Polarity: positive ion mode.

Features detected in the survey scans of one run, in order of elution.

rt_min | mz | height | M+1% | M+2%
7.41 | 437.193 | 4.5e3 | 27 | -
7.42 | 229.139 | 3.9e3 | - | -
7.42 | 280.095 | 3.3e3 | - | -
7.43 | 504.344 | 3.8e3 | - | -
7.43 | 335.146 | 3.6e3 | - | -
7.43 | 201.975 | 3.4e3 | - | -
7.43 | 258.130 | 2.9e3 | - | -
7.43 | 893.558 | 2.5e3 | - | -
7.44 | 369.185 | 1.4e4 | - | -
7.44 | 308.190 | 1.4e4 | 18 | -
7.44 | 326.163 | 8.2e3 | - | -
7.44 | 400.272 | 4.8e3 | - | -
7.44 | 344.171 | 4.1e3 | - | -
7.44 | 328.161 | 3.5e3 | - | -
7.44 | 218.151 | 2.9e3 | - | -
7.44 | 570.460 | 2.8e3 | 35 | -
7.44 | 371.264 | 7.3e3 | - | -
7.44 | 333.240 | 5.5e3 | 31 | -
7.45 | 412.777 | 4.2e3 | 35 | -
7.46 | 850.555 | 2.9e3 | 53 | -
7.46 | 526.427 | 2.8e3 | - | -
7.46 | 351.215 | 7.7e3 | 33 | -
7.46 | 435.181 | 6.1e3 | 31 | -
7.46 | 563.347 | 6.1e3 | 35 | -
7.46 | 730.529 | 3.3e3 | - | -
7.46 | 526.435 | 3.1e3 | - | -
7.47 | 311.236 | 1.2e4 | 23 | -
7.47 | 768.573 | 3.3e3 | - | -
7.47 | 349.213 | 3.2e3 | - | -
7.47 | 293.225 | 2.9e3 | - | -
7.47 | 247.167 | 2.6e3 | - | -
7.48 | 287.236 | 3.1e3 | - | -
7.48 | 343.194 | 1.4e4 | - | -
7.49 | 679.413 | 4.4e3 | - | -
7.49 | 363.163 | 3.7e3 | 20 | -
7.49 | 327.215 | 3.5e3 | - | -
7.49 | 482.407 | 2.8e3 | - | -
7.49 | 378.298 | 4.7e3 | - | -
7.49 | 679.419 | 4.2e3 | - | -
7.50 | 325.271 | 5.4e3 | - | -
7.50 | 251.237 | 3.1e3 | - | -
7.50 | 460.269 | 3.0e3 | - | -
7.50 | 361.234 | 1.1e4 | - | -
7.50 | 217.104 | 6.1e3 | - | -
7.50 | 166.107 | 3.6e3 | - | -
7.50 | 516.391 | 3.4e3 | - | -
7.50 | 191.121 | 2.7e3 | - | -
7.51 | 280.098 | 7.9e3 | - | -
7.51 | 310.310 | 4.6e3 | - | -
7.51 | 100.113 | 2.9e3 | - | -
7.51 | 149.081 | 4.5e3 | - | -
7.51 | 601.519 | 2.9e3 | - | -
7.52 | 229.142 | 4.3e3 | - | -
7.52 | 256.263 | 1.4e4 | 16 | -
7.52 | 427.286 | 1.3e4 | - | -
7.53 | 403.281 | 6.0e3 | 20 | -
7.54 | 381.299 | 8.8e3 | - | -
7.54 | 359.241 | 3.2e3 | - | -
7.54 | 606.551 | 2.8e3 | - | -
7.54 | 255.232 | 1.3e4 | - | -
7.54 | 318.227 | 1.3e4 | 29 | 16
7.54 | 293.179 | 1.3e4 | 15 | -
7.54 | 299.196 | 4.8e3 | 19 | -
7.54 | 336.236 | 4.5e3 | - | -
7.54 | 163.147 | 2.8e3 | - | -
7.54 | 465.260 | 2.5e3 | - | -
7.54 | 794.589 | 2.5e3 | - | -
7.55 | 238.222 | 1.5e4 | - | -
7.55 | 220.211 | 4.8e3 | - | -
7.55 | 309.141 | 3.6e3 | - | -
7.55 | 146.979 | 5.6e3 | - | -
7.56 | 368.198 | 9.3e3 | 43 | -
7.56 | 735.670 | 8.6e3 | - | -
7.56 | 796.543 | 4.0e3 | - | -
7.56 | 378.185 | 3.0e3 | - | -
7.56 | 455.180 | 8.3e3 | 25 | -
7.56 | 159.076 | 5.2e3 | - | -
7.56 | 377.184 | 5.0e3 | 43 | -
7.56 | 217.107 | 4.5e3 | - | -
7.56 | 623.315 | 4.1e3 | 34 | -
7.56 | 804.398 | 3.8e3 | 42 | -
7.56 | 721.189 | 3.7e3 | - | -
7.56 | 753.363 | 3.7e3 | 42 | -
7.56 | 325.138 | 3.2e3 | - | -
7.56 | 529.250 | 2.9e3 | - | -
7.56 | 703.448 | 2.8e3 | - | -
7.57 | 637.373 | 2.7e3 | - | -
7.57 | 583.323 | 3.5e3 | 31 | -
7.58 | 740.484 | 1.6e4 | - | -
7.58 | 338.346 | 3.8e3 | - | -
7.58 | 429.155 | 3.7e3 | 30 | -
7.58 | 606.550 | 3.4e3 | - | -
7.58 | 755.373 | 3.4e3 | 40 | 75
7.58 | 565.314 | 2.5e3 | - | -
7.58 | 669.416 | 1.5e4 | 35 | 10
7.58 | 411.181 | 1.1e4 | 22 | -
7.58 | 717.892 | 7.8e3 | - | -
7.58 | 712.452 | 7.8e3 | - | -
7.58 | 739.392 | 7.6e3 | - | -
7.58 | 359.165 | 5.8e3 | - | -
7.58 | 245.227 | 3.6e3 | - | -
7.58 | 128.061 | 3.6e3 | - | -
7.58 | 601.513 | 3.1e3 | - | -
7.58 | 223.170 | 2.7e3 | - | -
7.58 | 386.255 | 2.7e3 | - | -
7.58 | 277.178 | 2.7e3 | - | -
7.59 | 782.851 | 1.6e4 | - | -
7.59 | 235.169 | 1.2e4 | 20 | -
7.59 | 687.389 | 1.1e4 | 40 | 43
7.59 | 876.566 | 6.0e3 | 40 | 30
7.59 | 207.136 | 5.6e3 | - | -
7.59 | 417.200 | 4.7e3 | 23 | -
7.59 | 766.572 | 4.2e3 | - | -
7.59 | 675.432 | 4.2e3 | 45 | -
7.59 | 484.434 | 3.7e3 | - | -
7.59 | 177.163 | 3.0e3 | - | -
7.59 | 115.054 | 2.9e3 | - | -
7.59 | 428.174 | 2.6e3 | - | -
7.59 | 249.185 | 2.5e3 | - | -
7.59 | 510.449 | 1.3e4 | 30 | -
7.59 | 769.586 | 3.0e3 | - | -
7.59 | 848.540 | 2.8e3 | - | -
7.59 | 706.588 | 2.6e3 | - | -
7.60 | 731.371 | 3.7e3 | 44 | -
7.61 | 217.104 | 5.2e3 | - | -
7.61 | 182.962 | 4.2e3 | - | -
7.62 | 171.140 | 3.0e3 | - | -
7.62 | 425.287 | 1.4e4 | 21 | -
7.62 | 633.516 | 3.7e3 | 47 | -
7.62 | 410.473 | 3.6e3 | - | -
7.62 | 415.235 | 3.2e3 | - | -
7.62 | 399.255 | 2.8e3 | - | -
7.63 | 730.540 | 4.4e3 | - | -
7.63 | 633.521 | 3.9e3 | 45 | -
7.63 | 909.541 | 2.5e3 | - | -
7.63 | 142.982 | 3.5e3 | - | -
7.63 | 148.087 | 2.9e3 | - | -
7.64 | 229.139 | 4.3e3 | - | -
7.64 | 284.910 | 3.1e3 | - | -
7.65 | 472.358 | 3.7e3 | - | -
7.65 | 167.986 | 2.5e3 | - | -
7.65 | 516.383 | 3.0e3 | - | -
7.65 | 167.991 | 2.5e3 | - | -
7.66 | 353.235 | 3.7e3 | - | -
7.66 | 247.167 | 3.3e3 | - | -
7.66 | 220.026 | 2.7e3 | - | -
7.66 | 174.128 | 2.5e3 | - | -
7.67 | 443.215 | 5.7e3 | - | -
7.67 | 511.205 | 2.5e3 | - | -
7.68 | 343.286 | 8.7e3 | 48 | -
7.68 | 689.403 | 5.5e3 | 34 | -
7.68 | 427.303 | 5.1e3 | - | -
7.68 | 625.518 | 4.3e3 | 40 | -
7.68 | 757.389 | 4.1e3 | - | -
7.68 | 455.171 | 3.7e3 | - | -
7.68 | 321.226 | 3.3e3 | - | -
7.68 | 627.534 | 1.5e4 | 38 | 26
7.68 | 824.553 | 1.3e4 | 26 | 15
7.68 | 344.243 | 1.3e4 | 32 | 18
7.68 | 848.540 | 8.7e3 | - | -
7.68 | 437.195 | 8.5e3 | - | -
7.68 | 793.544 | 7.8e3 | - | -
7.68 | 822.529 | 6.3e3 | 31 | -
7.68 | 764.545 | 5.8e3 | - | -
7.68 | 816.584 | 5.6e3 | 34 | -
7.68 | 783.217 | 5.0e3 | - | -
7.68 | 601.519 | 4.5e3 | 35 | -
7.68 | 203.179 | 4.4e3 | - | -
7.68 | 721.475 | 3.9e3 | - | -
7.68 | 91.054 | 3.9e3 | - | -
7.68 | 757.395 | 3.8e3 | - | -
7.68 | 763.607 | 3.6e3 | - | -
7.68 | 772.614 | 3.5e3 | - | -
7.68 | 181.158 | 3.2e3 | - | -
7.68 | 780.837 | 3.2e3 | - | -
7.68 | 866.530 | 3.1e3 | - | -
7.68 | 722.507 | 3.1e3 | - | -
7.68 | 561.485 | 2.8e3 | - | -
7.68 | 167.143 | 2.7e3 | - | -
7.68 | 378.297 | 2.5e3 | - | -
7.68 | 304.218 | 2.5e3 | - | -
7.69 | 639.390 | 1.6e4 | 36 | 42
7.69 | 360.221 | 1.5e4 | - | -
7.69 | 741.537 | 1.5e4 | 61 | -
7.69 | 724.512 | 1.4e4 | - | -
7.69 | 666.483 | 1.4e4 | 31 | -
7.69 | 603.534 | 1.3e4 | 38 | -
7.69 | 794.590 | 1.3e4 | - | -
7.69 | 854.564 | 1.3e4 | 36 | 19
7.69 | 605.550 | 1.2e4 | 37 | -
7.69 | 175.148 | 1.2e4 | - | -
7.69 | 746.599 | 1.2e4 | 43 | -
7.69 | 830.565 | 1.1e4 | 23 | -
7.69 | 802.533 | 1.1e4 | - | -
7.69 | 189.164 | 1.0e4 | - | -
7.69 | 161.132 | 1.0e4 | - | -
7.69 | 335.163 | 9.9e3 | - | -
7.69 | 577.519 | 9.9e3 | 37 | -
7.69 | 790.556 | 9.7e3 | 44 | -
7.69 | 813.683 | 9.7e3 | 45 | 27
